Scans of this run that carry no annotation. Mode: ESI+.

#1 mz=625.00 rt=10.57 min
vs (above 50% of base peak): m/z 473.3447, 517.3707
s (15-50%): m/z 429.3183, 474.3480, 518.3746, 561.3972, 605.4215
m (4-15%): m/z 98.9616, 133.0870, 201.0463, 279.0943, 355.2827, 399.3078, 419.3123, 443.3333, 475.3448, 531.2580, 562.3995

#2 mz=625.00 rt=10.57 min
vs (above 50% of base peak): m/z 473.3441, 517.3705, 561.3967
s (15-50%): m/z 429.3180, 474.3482, 518.3742, 562.3997, 605.4227
m (4-15%): m/z 98.9615, 133.0864, 201.0464, 279.0936, 355.2818, 419.3122, 443.3337, 531.2570, 533.3461, 606.4252

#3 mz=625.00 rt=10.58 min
vs (above 50% of base peak): m/z 473.3440, 517.3701, 561.3966
s (15-50%): m/z 518.3742, 562.3992, 605.4219
m (4-15%): m/z 89.0600, 98.9617, 133.0867, 201.0466, 279.0942, 355.2816, 419.3121, 429.3173, 443.3337, 474.3475, 487.3578, 606.4258

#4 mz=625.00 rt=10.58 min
vs (above 50% of base peak): m/z 517.3705, 561.3969, 605.4225
s (15-50%): m/z 473.3445, 518.3741, 562.4000, 606.4266
m (4-15%): m/z 89.0600, 98.9617, 133.0866, 201.0463, 279.0941, 355.2823, 419.3129, 429.3183, 443.3326, 474.3481, 487.3599

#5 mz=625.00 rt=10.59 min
vs (above 50% of base peak): m/z 517.3705, 561.3965, 605.4225
s (15-50%): m/z 133.0865, 473.3440, 518.3736, 562.3994, 606.4259
m (4-15%): m/z 89.0599, 98.9619, 177.1129, 201.0461, 279.0934, 355.2821, 419.3133, 429.3179, 443.3328, 487.3589

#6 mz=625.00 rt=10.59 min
vs (above 50% of base peak): m/z 517.3704, 561.3973, 605.4235
s (15-50%): m/z 133.0867, 473.3433, 518.3740, 562.3998, 606.4271
m (4-15%): m/z 89.0600, 98.9619, 201.0466, 279.0936, 355.2819, 419.3127, 429.3176, 443.3336, 487.3584, 531.3841

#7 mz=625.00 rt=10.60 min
vs (above 50% of base peak): m/z 561.3972, 605.4233
s (15-50%): m/z 133.0863, 517.3708, 562.4001, 606.4265
m (4-15%): m/z 89.0601, 98.9617, 177.1125, 201.0469, 279.0931, 355.2819, 419.3128, 443.3327, 473.3436, 487.3608, 518.3744, 531.3851

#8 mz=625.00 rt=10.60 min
vs (above 50% of base peak): m/z 561.3963, 605.4221
s (15-50%): m/z 133.0865, 419.3120, 517.3690, 562.3992, 606.4253
m (4-15%): m/z 89.0603, 98.9616, 177.1132, 201.0467, 279.0937, 355.2822, 399.3076, 443.3327, 487.3594, 531.3846, 575.4089

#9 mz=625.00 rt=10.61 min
vs (above 50% of base peak): m/z 561.3958, 605.4224
s (15-50%): m/z 133.0862, 201.0466, 279.0929, 419.3119, 443.3323, 517.3688, 531.3815, 562.3982, 606.4252
m (4-15%): m/z 98.9616, 177.1123, 355.2818, 399.3079, 473.3408, 487.3593, 575.4095

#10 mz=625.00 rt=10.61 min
vs (above 50% of base peak): m/z 561.3962, 605.4225
s (15-50%): m/z 98.9615, 133.0866, 201.0466, 279.0933, 355.2819, 399.3080, 419.3127, 443.3322, 487.3593, 517.3680, 531.3848, 575.4118, 606.4265, 619.4375
m (4-15%): m/z 89.0605, 562.3998

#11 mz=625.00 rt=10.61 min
vs (above 50% of base peak): m/z 605.4223
s (15-50%): m/z 98.9615, 133.0870, 201.0469, 279.0937, 355.2823, 399.3070, 419.3130, 443.3338, 473.3417, 487.3599, 517.3695, 531.3833, 533.3445, 561.3957, 575.4111, 606.4255, 619.4362

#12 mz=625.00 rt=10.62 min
vs (above 50% of base peak): m/z 98.9614, 201.0472, 279.0939, 355.2820, 399.3063, 419.3125, 443.3333, 487.3585, 531.3837, 561.3957, 575.4138, 605.4232
s (15-50%): m/z 100.0762, 133.0856, 429.3167, 517.3647, 533.3436, 619.4371

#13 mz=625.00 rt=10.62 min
vs (above 50% of base peak): m/z 98.9620, 201.0468, 279.0932, 311.2939, 355.2813, 399.3070, 419.3126, 443.3322, 487.3585, 531.3846, 533.3459, 575.4106, 605.4227, 619.4360
s (15-50%): m/z 100.0759, 133.0855, 429.3169, 561.3965

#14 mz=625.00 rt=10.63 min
vs (above 50% of base peak): m/z 98.9618, 201.0465, 279.0940, 311.2950, 355.2815, 399.3079, 419.3125, 443.3325, 473.3439, 487.3583, 531.3826, 533.3457, 575.4106, 619.4387
s (15-50%): m/z 100.0767, 429.3163, 517.3639, 605.4213

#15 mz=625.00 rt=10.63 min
vs (above 50% of base peak): m/z 98.9619, 201.0465, 279.0938, 311.2945, 355.2827, 399.3072, 419.3130, 443.3310, 487.3594, 531.3832, 533.3461, 575.4121, 619.4363
s (15-50%): m/z 100.0759, 429.3167, 473.3405, 517.3674, 532.3287

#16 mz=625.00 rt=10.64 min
vs (above 50% of base peak): m/z 98.9620, 201.0463, 279.0937, 311.2943, 355.2817, 399.3072, 419.3127, 443.3322, 487.3578, 531.3820, 533.3429, 575.4103, 619.4390
s (15-50%): m/z 100.0764, 109.1018, 305.2464, 429.3164, 473.3420

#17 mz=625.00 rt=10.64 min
vs (above 50% of base peak): m/z 98.9616, 201.0460, 279.0940, 311.2954, 355.2823, 419.3123, 443.3339, 487.3601, 531.3816, 533.3435, 575.4093, 619.4373
s (15-50%): m/z 100.0766, 305.2443, 399.3081, 473.3436, 517.3690, 532.3312

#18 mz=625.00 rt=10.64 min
vs (above 50% of base peak): m/z 98.9617, 100.0765, 201.0464, 279.0934, 355.2820, 399.3078, 419.3127, 443.3324, 487.3584, 531.3840, 533.3461, 575.4108, 619.4371
s (15-50%): m/z 109.1018, 305.2464, 311.2951, 429.3152, 473.3376

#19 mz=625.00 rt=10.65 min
vs (above 50% of base peak): m/z 98.9616, 201.0462, 279.0936, 355.2815, 399.3082, 419.3125, 443.3318, 487.3586, 531.3821, 533.3442, 575.4113
s (15-50%): m/z 100.0759, 305.2459, 311.2550, 473.3415, 511.3337, 517.3596, 619.4377

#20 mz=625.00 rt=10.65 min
vs (above 50% of base peak): m/z 98.9617, 201.0461, 279.0933, 355.2822, 419.3123, 443.3314, 487.3582, 531.3828, 533.3459, 575.4086
s (15-50%): m/z 100.0758, 305.2452, 311.2548, 399.3074, 429.3155, 473.3412, 575.2819, 619.4373

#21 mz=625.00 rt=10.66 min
vs (above 50% of base peak): m/z 98.9616, 201.0465, 279.0936, 355.2820, 419.3132, 443.3318, 533.3469, 575.2847
s (15-50%): m/z 305.2453, 311.2542, 399.3058, 429.3166, 473.3405, 487.3616, 511.3342, 531.3835, 575.4099, 619.4381

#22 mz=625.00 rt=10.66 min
vs (above 50% of base peak): m/z 98.9615, 201.0464, 279.0937, 355.2810, 419.3129, 473.3397, 533.3468, 575.2835
s (15-50%): m/z 100.0766, 305.2462, 311.2549, 399.3075, 429.3123, 443.3321, 487.3591, 511.3355, 531.3781, 575.4098

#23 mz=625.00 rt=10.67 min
vs (above 50% of base peak): m/z 98.9619, 201.0468, 279.0931, 355.2824, 419.3119, 473.3399, 533.3478, 575.2832
s (15-50%): m/z 100.0760, 305.2448, 311.2554, 399.3073, 443.3318, 487.3572, 511.3329, 555.3571, 575.4065, 619.4363

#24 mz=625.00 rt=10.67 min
vs (above 50% of base peak): m/z 98.9616, 201.0468, 279.0938, 355.2813, 419.3130, 473.3418, 533.3459, 575.2833
s (15-50%): m/z 100.0762, 305.2454, 311.2551, 399.3069, 443.3333, 511.3324, 531.3856, 555.3584, 575.4080, 577.3740

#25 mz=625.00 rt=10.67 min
vs (above 50% of base peak): m/z 98.9610, 201.0463, 279.0933, 355.2821, 419.3119, 473.3399, 575.2833
s (15-50%): m/z 100.0757, 305.2447, 311.2538, 429.3151, 443.3297, 487.3597, 489.3211, 511.3329, 531.3815, 533.3451, 575.4083

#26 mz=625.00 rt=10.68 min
vs (above 50% of base peak): m/z 98.9615, 201.0463, 279.0933, 355.2811, 473.3408, 575.2827
s (15-50%): m/z 100.0758, 305.2452, 311.2553, 399.3071, 419.3126, 443.3293, 487.3587, 489.3180, 511.3301, 531.3823, 533.3465, 575.4084

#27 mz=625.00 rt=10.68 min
vs (above 50% of base peak): m/z 279.0934, 355.2816, 575.2828
s (15-50%): m/z 98.9618, 100.0760, 123.0818, 201.0463, 305.2455, 311.2550, 399.3076, 419.3121, 429.3166, 443.3326, 473.3430, 487.3575, 489.3220, 511.3328, 533.3454

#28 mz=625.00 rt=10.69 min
vs (above 50% of base peak): m/z 279.0938, 355.2821, 575.2844
s (15-50%): m/z 98.9618, 100.0762, 201.0465, 305.2463, 311.2550, 399.3076, 419.3125, 443.3321, 467.3033, 473.3440, 489.3199, 511.3315, 531.3779, 533.3464, 576.2873

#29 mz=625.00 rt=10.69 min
vs (above 50% of base peak): m/z 279.0934, 355.2815, 575.2833
s (15-50%): m/z 98.9614, 100.0759, 201.0466, 305.2459, 311.2548, 399.3092, 419.3114, 429.3140, 443.3310, 467.3049, 473.3419, 480.4398, 489.3198, 511.3330, 533.3495

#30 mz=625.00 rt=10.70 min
vs (above 50% of base peak): m/z 355.2817, 480.4404, 575.2832
s (15-50%): m/z 98.9618, 100.0762, 201.0463, 279.0929, 311.2545, 356.2866, 399.3076, 419.3123, 443.3292, 467.3051, 473.3410, 489.3190, 511.3329, 533.3482, 576.2865

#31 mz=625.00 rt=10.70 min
vs (above 50% of base peak): m/z 355.2818, 480.4410, 575.2842
s (15-50%): m/z 98.9616, 100.0765, 201.0470, 279.0937, 374.3033, 399.3079, 419.3116, 429.3136, 443.3321, 467.3057, 473.3414, 481.4444, 489.3206, 533.3484, 576.2855

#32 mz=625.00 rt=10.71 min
vs (above 50% of base peak): m/z 355.2815, 480.4413, 575.2833
s (15-50%): m/z 98.9616, 201.0466, 279.0945, 374.3018, 399.3073, 419.3145, 443.3305, 467.3064, 473.3423, 481.4453, 489.3209, 511.3317, 533.3464, 576.2865, 581.3292

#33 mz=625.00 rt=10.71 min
vs (above 50% of base peak): m/z 355.2821, 480.4407, 575.2838
s (15-50%): m/z 98.9616, 100.0758, 201.0467, 279.0944, 374.3030, 399.3073, 419.3136, 443.3307, 467.3062, 473.3420, 481.4437, 489.3188, 533.3435, 576.2872, 581.3295

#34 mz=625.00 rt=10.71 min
vs (above 50% of base peak): m/z 355.2821, 399.3079, 480.4413, 575.2835
s (15-50%): m/z 98.9619, 100.0766, 201.0468, 279.0936, 374.3033, 375.2961, 419.3135, 443.3329, 467.3060, 473.3427, 489.3200, 533.3440, 576.2871, 581.3296

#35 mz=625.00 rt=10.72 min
vs (above 50% of base peak): m/z 355.2818, 399.3075, 575.2836
s (15-50%): m/z 98.9623, 100.0764, 109.1020, 201.0465, 279.0944, 374.3035, 419.3119, 443.3321, 467.3071, 473.3434, 480.4408, 489.3207, 562.3694, 576.2874, 581.3319

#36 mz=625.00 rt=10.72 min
vs (above 50% of base peak): m/z 355.2819, 399.3082, 575.2832
s (15-50%): m/z 98.9616, 100.0758, 201.0469, 279.0940, 374.3030, 419.3132, 443.3322, 467.3070, 467.8085, 473.3433, 480.4427, 489.3199, 562.3676, 576.2860, 581.3314

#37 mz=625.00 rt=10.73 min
vs (above 50% of base peak): m/z 201.0466, 279.0941, 355.2815, 399.3082, 575.2845
s (15-50%): m/z 98.9615, 100.0769, 109.1019, 374.3029, 419.3134, 443.3324, 467.3065, 467.8098, 473.3430, 487.3585, 489.3201, 562.3677, 576.2870

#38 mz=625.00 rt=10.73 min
vs (above 50% of base peak): m/z 201.0474, 279.0935, 355.2815, 374.3029, 399.3086, 443.3329, 467.3074, 575.2837
s (15-50%): m/z 98.9615, 100.0763, 385.1786, 419.3127, 467.8096, 473.3443, 487.3619, 489.3200, 562.3685, 576.2880

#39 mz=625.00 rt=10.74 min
vs (above 50% of base peak): m/z 98.9618, 201.0471, 279.0935, 355.2821, 374.3028, 399.3076, 443.3329, 467.3072, 575.2831
s (15-50%): m/z 95.0860, 100.0760, 385.1789, 419.3122, 467.8091, 473.3426, 487.3572, 489.3187, 562.3676

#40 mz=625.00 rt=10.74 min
vs (above 50% of base peak): m/z 279.0931, 355.2818, 374.3026, 399.3075, 443.3322, 467.3076, 575.2834
s (15-50%): m/z 98.9617, 100.0759, 201.0470, 375.3057, 419.3127, 467.8091, 473.3416, 475.3398, 487.3584, 489.3212, 562.3671

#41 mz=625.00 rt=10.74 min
vs (above 50% of base peak): m/z 374.3028, 399.3080, 443.3329, 467.3070
s (15-50%): m/z 98.9620, 100.0758, 201.0464, 279.0933, 355.2815, 375.3036, 419.3112, 467.8098, 473.3413, 487.3591, 489.3189, 517.3633, 531.3820, 575.2841

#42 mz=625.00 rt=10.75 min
vs (above 50% of base peak): m/z 374.3034, 467.3070
s (15-50%): m/z 98.9618, 201.0468, 279.0942, 355.2819, 375.3031, 399.3081, 419.3121, 443.3321, 467.8085, 473.3425, 487.3604, 489.3206, 531.3858, 575.2836
m (4-15%): m/z 100.0755, 562.3683

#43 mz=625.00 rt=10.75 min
vs (above 50% of base peak): m/z 374.3029, 467.3074
s (15-50%): m/z 98.9619, 100.0766, 201.0463, 279.0932, 355.2821, 375.3040, 399.3075, 419.3137, 443.3327, 467.8094, 473.3409, 487.3593, 489.3214, 575.2843
m (4-15%): m/z 531.3840, 575.4126

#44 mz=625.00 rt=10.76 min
vs (above 50% of base peak): m/z 374.3029, 467.3076
s (15-50%): m/z 98.9616, 201.0464, 279.0941, 355.2818, 375.3023, 399.3080, 443.3331, 467.8091, 473.3373, 487.3588, 489.3204, 531.3839, 575.2845
m (4-15%): m/z 95.0860, 100.0760, 419.3113

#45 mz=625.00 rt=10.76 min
vs (above 50% of base peak): m/z 374.3027, 467.3074
s (15-50%): m/z 98.9617, 100.0759, 201.0463, 279.0934, 355.2813, 375.3031, 399.3084, 443.3325, 467.8102, 473.3362, 487.3593, 489.3210, 531.3833
m (4-15%): m/z 419.3135, 575.2857, 575.4134

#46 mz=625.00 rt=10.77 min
vs (above 50% of base peak): m/z 374.3033, 467.3078
s (15-50%): m/z 98.9620, 100.0763, 201.0464, 279.0935, 355.2812, 375.3033, 399.3068, 443.3325, 467.8098, 473.3320, 487.3592, 489.3190, 531.3840, 575.4081
m (4-15%): m/z 517.3673, 619.4385

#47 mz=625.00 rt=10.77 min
vs (above 50% of base peak): m/z 374.3026, 467.3071
s (15-50%): m/z 98.9617, 100.0756, 201.0462, 279.0935, 355.2822, 375.3031, 399.3081, 419.3136, 443.3336, 467.8090, 473.3287, 487.3582, 489.3213, 531.3820, 575.4109, 619.4397

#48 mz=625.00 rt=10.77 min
vs (above 50% of base peak): m/z 374.3019, 467.3076
s (15-50%): m/z 98.9617, 100.0760, 201.0470, 279.0931, 355.2809, 375.3033, 399.3076, 429.2606, 443.3319, 467.8094, 473.3294, 487.3591, 489.3194, 531.3827, 575.4113, 619.3104

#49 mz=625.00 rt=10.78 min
vs (above 50% of base peak): m/z 374.3026, 467.3066
s (15-50%): m/z 98.9618, 100.0765, 201.0463, 279.0935, 355.2818, 375.3022, 399.3077, 429.2614, 443.3324, 467.8090, 473.3300, 487.3595, 489.3217, 531.3841, 575.4102, 619.3083

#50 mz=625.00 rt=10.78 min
vs (above 50% of base peak): m/z 467.3068
s (15-50%): m/z 98.9617, 100.0761, 201.0460, 279.0934, 355.2812, 374.3026, 385.1771, 399.3078, 419.3122, 429.2603, 443.3325, 467.8101, 473.3262, 487.3574, 531.3817, 575.4076, 619.3125

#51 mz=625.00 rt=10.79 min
vs (above 50% of base peak): m/z 467.3065
s (15-50%): m/z 98.9615, 100.0760, 201.0470, 279.0936, 355.2808, 374.3027, 385.1783, 429.2620, 443.3320, 467.8090, 473.3257, 487.3602, 517.3646, 531.3830, 575.4094, 619.3094, 619.4372

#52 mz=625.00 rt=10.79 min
vs (above 50% of base peak): m/z 467.3064
s (15-50%): m/z 98.9615, 100.0754, 201.0468, 279.0938, 355.2826, 385.1781, 429.2617, 443.3315, 467.8103, 473.3260, 487.3589, 489.3193, 517.3639, 531.3832, 575.4088, 619.3103, 619.4360

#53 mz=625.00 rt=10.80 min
vs (above 50% of base peak): m/z 467.3072, 619.3110
s (15-50%): m/z 98.9617, 100.0763, 201.0467, 279.0941, 355.2820, 385.1797, 399.3084, 429.2617, 443.3324, 467.8103, 473.3301, 487.3599, 517.3665, 531.3817, 575.4100, 619.4363

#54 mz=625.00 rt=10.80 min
vs (above 50% of base peak): m/z 467.3060, 619.3102
s (15-50%): m/z 98.9617, 100.0759, 201.0467, 256.2632, 279.0944, 355.2816, 385.1774, 391.3188, 429.2618, 443.3304, 467.8093, 473.3310, 487.3600, 517.3671, 531.3852, 619.4374

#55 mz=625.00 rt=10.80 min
vs (above 50% of base peak): m/z 256.2636, 467.3055, 619.3092
s (15-50%): m/z 98.9615, 100.0761, 201.0464, 279.0927, 355.2819, 385.1775, 391.3159, 429.2598, 443.3337, 467.8088, 487.3596, 517.3673, 531.3792, 619.4357, 620.3148

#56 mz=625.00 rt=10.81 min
vs (above 50% of base peak): m/z 256.2634, 467.3071, 619.3102
s (15-50%): m/z 98.9617, 201.0461, 257.2669, 279.0939, 385.1776, 467.8092
m (4-15%): m/z 100.0754, 355.2829, 391.3167, 419.3134, 429.2642, 443.3314, 517.3671, 531.3834, 620.3121

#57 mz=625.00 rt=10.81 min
vs (above 50% of base peak): m/z 256.2635
s (15-50%): m/z 257.2670, 368.4246, 385.1776, 467.3067, 619.3093
m (4-15%): m/z 98.9617, 100.0757, 201.0463, 279.0934, 355.2807, 374.3016, 391.3191, 399.3086, 467.8092, 473.3374, 517.3703, 620.3130

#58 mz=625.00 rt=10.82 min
vs (above 50% of base peak): m/z 256.2636, 368.4246
s (15-50%): m/z 257.2669, 385.1781, 467.3077, 619.3090
m (4-15%): m/z 98.9615, 100.0759, 105.0699, 201.0462, 279.0930, 369.4283, 374.3024, 391.3180, 467.8095, 494.4574, 517.3693, 620.3131

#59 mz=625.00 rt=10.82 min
vs (above 50% of base peak): m/z 256.2635, 368.4246
s (15-50%): m/z 369.4282, 619.3094
m (4-15%): m/z 98.9615, 105.0701, 201.0469, 257.2669, 279.0933, 374.3029, 385.1780, 467.3077, 467.8091, 494.4562, 517.3668, 620.3150

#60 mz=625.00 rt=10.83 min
vs (above 50% of base peak): m/z 368.4249
s (15-50%): m/z 256.2638, 369.4286
m (4-15%): m/z 257.2669, 385.1784, 467.3085, 619.3100

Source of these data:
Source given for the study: cover crops
Study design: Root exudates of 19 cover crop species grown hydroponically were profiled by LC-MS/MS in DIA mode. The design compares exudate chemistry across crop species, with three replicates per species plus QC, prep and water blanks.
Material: root exudate
Setting: hydroponic
Method: UPLC T3 column, positive mode, Q-TOF DIA
Title: CoverCrop RootExudates LCMS/MS DIA
